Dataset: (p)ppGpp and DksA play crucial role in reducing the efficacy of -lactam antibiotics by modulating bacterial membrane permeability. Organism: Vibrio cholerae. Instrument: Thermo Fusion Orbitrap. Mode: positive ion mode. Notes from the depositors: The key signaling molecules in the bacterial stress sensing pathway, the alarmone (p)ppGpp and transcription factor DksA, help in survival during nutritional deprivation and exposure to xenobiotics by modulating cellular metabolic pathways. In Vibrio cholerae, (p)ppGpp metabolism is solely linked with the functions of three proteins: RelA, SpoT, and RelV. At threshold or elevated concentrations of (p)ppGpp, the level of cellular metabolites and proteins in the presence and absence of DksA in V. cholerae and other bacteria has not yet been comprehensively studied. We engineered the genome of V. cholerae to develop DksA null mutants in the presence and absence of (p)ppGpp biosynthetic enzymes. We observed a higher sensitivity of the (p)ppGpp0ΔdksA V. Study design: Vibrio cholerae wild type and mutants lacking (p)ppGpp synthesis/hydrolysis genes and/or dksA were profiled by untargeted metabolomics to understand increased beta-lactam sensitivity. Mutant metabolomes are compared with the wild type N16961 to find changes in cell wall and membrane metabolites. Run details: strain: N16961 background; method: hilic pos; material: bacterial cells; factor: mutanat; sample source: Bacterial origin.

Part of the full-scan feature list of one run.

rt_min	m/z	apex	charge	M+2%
3.76	424.853	6.1e3	-	-
3.76	417.803	6.0e3	-	-
3.76	216.159	6.0e3	-	-
3.76	786.655	5.3e3	-	-
3.79	153.054	6.4e4	-	-
3.79	411.810	3.8e4	-	-
3.79	155.068	3.4e4	-	-
3.79	184.047	3.2e4	-	-
3.79	263.945	1.5e4	-	-
3.79	334.112	1.4e4	-	-
3.79	487.740	1.2e4	-	-
3.79	166.036	9.5e3	-	-
3.79	375.834	8.8e3	-	-
3.79	241.948	8.5e3	-	-
3.79	635.606	8.3e3	-	-
3.79	485.743	7.5e3	-	-
3.79	636.792	7.1e3	-	-
3.79	361.857	5.9e3	-	-
3.79	589.879	5.9e3	-	-
3.79	422.855	5.6e3	-	-
3.79	710.725	4.8e3	-	-
3.79	665.809	4.7e3	-	-
3.82	258.170	5.6e4	1	-
3.82	191.010	3.5e4	-	-
3.82	550.070	3.1e4	-	-
3.82	627.187	3.0e4	-	-
3.82	395.836	2.5e4	-	-
3.82	566.044	2.4e4	-	-
3.82	337.878	2.0e4	-	-
3.82	547.696	1.3e4	-	-
3.82	471.766	1.2e4	-	-
3.82	638.790	1.2e4	-	-
3.82	306.060	1.1e4	-	-
3.82	379.018	8.7e3	-	-
3.82	416.992	8.7e3	-	-
3.82	301.901	7.4e3	-	-
3.82	696.748	7.3e3	-	-
3.82	226.057	7.0e3	-	-
3.82	788.653	6.5e3	-	-
3.82	562.860	5.5e3	-	-
3.82	639.600	5.4e3	-	-
3.82	184.181	4.9e3	-	-
3.82	698.745	4.8e3	-	-
3.85	168.052	5.1e4	-	-
3.85	325.088	4.6e4	1	-
3.85	472.953	2.3e4	-	-
3.85	414.995	2.1e4	-	-
3.85	248.018	2.1e4	-	-
3.85	474.951	1.9e4	-	-
3.85	247.971	1.1e4	-	-
3.85	622.816	1.1e4	-	-
3.85	304.103	7.7e3	-	-
3.85	549.693	7.3e3	-	-
3.85	643.161	6.5e3	-	-
3.85	258.974	6.2e3	-	-
3.85	187.126	6.0e3	-	-
3.85	713.910	5.9e3	-	-
3.85	662.624	5.4e3	-	-
3.85	189.980	5.4e3	-	-
3.85	193.023	4.6e3	-	-
3.88	488.927	4.1e4	1	93
3.88	211.995	3.6e4	-	-
3.88	154.084	2.6e4	-	-
3.88	415.805	2.4e4	-	-
3.88	306.117	1.4e4	-	-
3.88	287.111	1.4e4	-	-
3.88	140.057	1.2e4	-	-
3.88	568.041	1.2e4	-	-
3.88	167.068	1.1e4	-	-
3.88	152.033	1.0e4	-	-
3.88	438.829	9.2e3	-	-
3.88	515.946	8.8e3	-	-
3.88	492.922	8.8e3	-	-
3.88	377.831	7.7e3	-	-
3.88	620.818	7.5e3	-	-
3.88	180.063	6.6e3	-	-
3.88	167.044	5.9e3	-	-
3.88	291.106	5.5e3	-	-
3.88	110.035	5.1e3	-	-
3.88	357.240	5.0e3	-	-
3.88	152.167	4.6e3	-	-
3.91	397.834	2.9e4	-	-
3.91	210.062	2.2e4	-	-
3.91	182.079	1.8e4	-	-
3.91	339.875	1.8e4	-	-
3.91	545.699	1.6e4	-	-
3.91	219.003	1.5e4	-	-
3.91	489.738	1.1e4	-	-
3.91	552.067	1.1e4	-	-
3.91	342.059	9.7e3	-	-
3.91	640.787	8.8e3	-	-
3.91	543.702	8.6e3	-	-
3.91	221.018	8.3e3	-	-
3.91	559.676	7.8e3	-	-
3.91	473.764	7.7e3	-	-
3.91	711.535	6.7e3	-	-
3.91	152.556	6.2e3	-	-
3.91	572.718	6.1e3	-	-
3.91	381.860	6.1e3	-	-
3.91	772.678	6.1e3	-	-
3.91	151.560	5.4e3	-	-
3.91	713.532	5.4e3	-	-
3.91	502.265	4.9e3	-	-
3.91	512.762	4.8e3	-	-
3.94	413.808	4.2e4	-	-
3.94	399.831	1.3e4	-	-
3.94	364.897	9.4e3	-	-
3.94	446.261	8.4e3	-	-
3.94	469.769	7.3e3	-	-
3.94	712.722	7.1e3	-	-
3.94	714.720	7.0e3	-	-
3.94	152.081	6.9e3	-	-
3.94	265.942	6.7e3	-	-
3.94	588.692	6.4e3	-	-
3.94	514.760	6.4e3	-	-
3.94	184.066	6.2e3	-	-
3.94	759.222	5.8e3	-	-
3.94	693.564	5.0e3	-	-
3.94	196.094	4.8e3	-	-
3.94	709.538	4.6e3	-	-
3.97	156.052	1.4e4	-	-
3.97	637.603	8.5e3	-	-
3.97	619.632	7.7e3	-	-
3.97	195.123	7.2e3	-	-
3.97	529.725	6.3e3	-	-
3.97	697.559	5.8e3	-	-
3.97	351.330	5.6e3	-	-
3.97	113.046	5.2e3	-	-
4.00	561.673	1.4e4	-	-
4.00	563.670	1.2e4	-	-
4.00	337.314	7.9e3	-	-
4.00	565.668	7.7e3	-	-
4.00	227.175	5.2e3	-	-
4.00	151.116	4.7e3	-	-
4.03	243.183	1.4e4	-	-
4.03	764.349	5.4e3	-	-
4.03	102.034	4.8e3	-	-
4.06	332.331	3.8e4	-	-
4.06	292.994	2.2e4	-	-
4.06	453.168	1.5e4	-	-
4.06	366.926	1.4e4	-	-
4.06	368.924	9.3e3	-	-
4.06	863.567	8.7e3	-	-
4.06	395.293	8.3e3	-	-
4.06	413.217	8.2e3	-	-
4.06	277.020	7.4e3	-	-
4.06	389.095	6.2e3	-	-
4.06	282.279	5.9e3	-	-
4.06	446.591	5.2e3	-	-
4.06	394.347	5.1e3	-	-
4.06	264.253	5.1e3	-	-
4.06	123.092	5.0e3	-	-
4.09	345.739	1.1e4	-	-
4.09	368.241	9.3e3	-	-
4.09	440.859	7.2e3	-	-
4.09	350.952	6.1e3	-	-
4.09	578.317	6.0e3	-	-
4.09	444.405	5.1e3	-	-
4.09	550.629	5.0e3	-	-
4.12	186.828	2.9e4	-	-
4.12	264.755	2.5e4	-	-
4.12	822.669	1.3e4	-	-
4.12	885.457	1.2e4	-	-
4.12	882.499	1.1e4	-	-
4.12	780.811	9.3e3	-	-
4.12	511.575	8.8e3	-	-
4.12	910.381	7.8e3	-	-
4.12	100.076	6.1e3	-	-
4.12	467.168	5.7e3	-	-
4.12	850.552	5.6e3	-	-
4.12	509.578	5.3e3	-	-
4.12	867.486	5.0e3	-	-
4.15	262.758	5.6e4	-	-
4.15	123.079	3.4e4	-	-
4.15	680.480	2.8e4	-	-
4.15	273.048	2.3e4	-	-
4.15	363.710	1.8e4	-	-
4.15	248.781	1.3e4	-	-
4.15	495.601	1.1e4	-	-
4.15	354.285	1.1e4	-	-
4.15	421.668	1.0e4	-	-
4.15	271.806	9.2e3	-	-
4.15	178.036	9.2e3	-	-
4.15	439.640	9.0e3	-	-
4.15	435.645	7.7e3	-	-
4.15	456.603	7.6e3	-	-
4.15	450.611	7.5e3	-	-
4.15	170.096	7.2e3	-	-
4.15	948.246	6.7e3	-	-
4.15	194.139	6.3e3	-	-
4.15	169.037	5.1e3	-	-
4.15	573.528	5.1e3	-	-
4.15	943.290	5.1e3	-	-
4.15	189.890	4.9e3	-	-
4.15	388.342	4.9e3	-	-
4.15	248.097	4.9e3	-	-
4.15	399.251	4.8e3	-	-
4.15	298.726	4.7e3	-	-
4.17	114.894	4.3e4	-	-
4.17	322.714	2.4e4	-	-
